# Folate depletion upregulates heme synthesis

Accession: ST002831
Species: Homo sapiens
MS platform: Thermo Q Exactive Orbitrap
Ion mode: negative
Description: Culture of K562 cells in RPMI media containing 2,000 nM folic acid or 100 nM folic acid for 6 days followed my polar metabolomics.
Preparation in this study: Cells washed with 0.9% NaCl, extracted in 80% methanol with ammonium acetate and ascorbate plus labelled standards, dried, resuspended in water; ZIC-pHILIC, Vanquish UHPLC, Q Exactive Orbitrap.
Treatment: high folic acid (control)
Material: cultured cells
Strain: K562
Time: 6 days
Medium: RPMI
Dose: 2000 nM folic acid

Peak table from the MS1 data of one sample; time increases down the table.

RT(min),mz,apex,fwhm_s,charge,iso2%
7.07,255.051,1.2e5,30,-,-
7.09,293.997,9.3e4,18,-,-
7.11,301.020,7.4e5,20,1,-
7.11,263.040,6.9e5,34,-,-
7.11,218.030,4.4e5,15,-,-
7.11,362.073,2.7e5,38,-,-
7.11,85.029,1.8e5,74,-,-
7.11,313.056,1.6e5,19,1,-
7.11,265.056,1.4e5,21,-,-
7.11,388.052,1.4e5,22,1,-
7.11,212.068,1.4e5,15,-,-
7.11,274.065,1.3e5,14,-,-
7.11,282.084,1.3e5,14,-,-
7.11,140.035,1.2e5,35,-,-
7.11,116.035,1.0e5,30,-,-
7.11,309.046,8.6e4,27,-,-
7.14,294.993,3.2e5,19,-,-
7.14,122.967,9.6e4,33,-,-
7.18,254.030,4.7e5,15,1,-
7.18,177.040,4.2e5,17,-,-
7.18,210.041,3.3e5,17,-,-
7.18,348.057,1.5e5,17,-,-
7.18,372.971,1.0e5,13,-,-
7.18,227.201,9.7e4,35,-,-
7.18,138.020,8.1e4,41,-,-
7.22,99.020,6.0e5,15,-,-
7.22,173.009,2.0e5,17,-,-
7.22,131.046,1.6e5,15,-,-
7.22,391.571,1.4e5,17,-,-
7.24,429.067,4.4e5,29,1,2
7.24,239.019,4.4e5,13,1,-
7.24,366.068,1.9e5,13,-,-
7.25,275.088,2.5e5,12,-,-
7.25,297.073,2.3e5,13,1,-
7.25,182.046,2.3e5,15,-,-
7.25,784.154,2.1e5,19,1,-
7.25,220.046,1.6e5,7,-,-
7.25,241.035,1.4e5,34,-,-
7.25,215.020,1.1e5,37,-,-
7.25,284.041,1.1e5,21,-,-
7.25,345.046,1.1e5,14,-,-
7.25,115.040,1.0e5,35,-,-
7.25,164.992,1.0e5,13,-,-
7.25,316.067,9.8e4,38,-,-
7.25,242.067,9.6e4,40,-,-
7.25,154.015,9.5e4,28,-,-
7.25,240.051,9.4e4,25,-,-
7.25,144.030,9.3e4,35,-,-
7.25,171.030,9.0e4,22,-,-
7.25,273.025,8.6e4,27,-,-
7.27,237.015,5.0e5,11,1,-
7.29,172.025,5.8e5,22,-,-
7.29,135.030,5.3e5,28,-,-
7.29,215.067,4.6e5,17,1,-
7.29,261.025,4.4e5,12,1,-
7.29,352.088,3.8e5,42,1,-
7.29,244.046,2.3e5,29,-,-
7.29,95.980,1.8e5,85,-,-
7.29,317.051,1.7e5,17,1,-
7.29,197.009,1.7e5,17,-,-
7.29,229.035,1.7e5,13,-,-
7.29,120.070,1.6e5,13,-,-
7.29,172.958,1.5e5,30,-,-
7.29,326.052,1.4e5,13,-,-
7.29,175.036,1.3e5,15,-,-
7.29,188.020,1.2e5,15,-,-
7.29,87.009,1.1e5,48,-,-
7.29,201.052,1.1e5,19,-,-
7.29,176.056,1.1e5,13,-,-
7.29,358.078,8.9e4,16,-,-
7.29,391.099,8.3e4,23,-,-
7.31,346.042,2.5e5,13,-,-
7.31,227.020,2.0e5,10,-,-
7.31,307.067,1.9e5,18,1,-
7.31,274.057,1.7e5,16,-,-
7.31,333.046,1.6e5,19,-,-
7.31,388.089,1.6e5,10,1,-
7.31,251.019,1.3e5,14,-,-
7.31,364.081,1.2e5,14,-,-
7.31,276.036,9.0e4,13,-,-
7.32,111.020,5.5e5,13,-,-
7.32,323.062,5.3e5,17,1,-
7.32,293.051,4.8e5,12,1,13
7.32,169.025,3.2e5,22,-,-
7.32,249.042,2.9e5,6,-,-
7.32,246.062,2.3e5,12,-,-
7.32,305.015,1.9e5,11,-,-
7.32,133.014,1.8e5,11,-,-
7.32,216.051,1.6e5,19,-,-
7.32,268.046,1.5e5,20,1,-
7.32,230.030,1.3e5,13,-,-
7.32,248.058,1.1e5,7,-,-
7.32,158.009,1.1e5,13,-,-
7.32,249.025,1.0e5,14,-,-
7.32,186.004,9.8e4,35,-,-
7.32,261.061,9.8e4,19,-,-
7.32,375.094,9.5e4,28,-,-
7.32,306.047,8.5e4,13,-,-
7.32,372.094,8.2e4,11,-,-
7.32,243.062,8.2e4,17,-,-
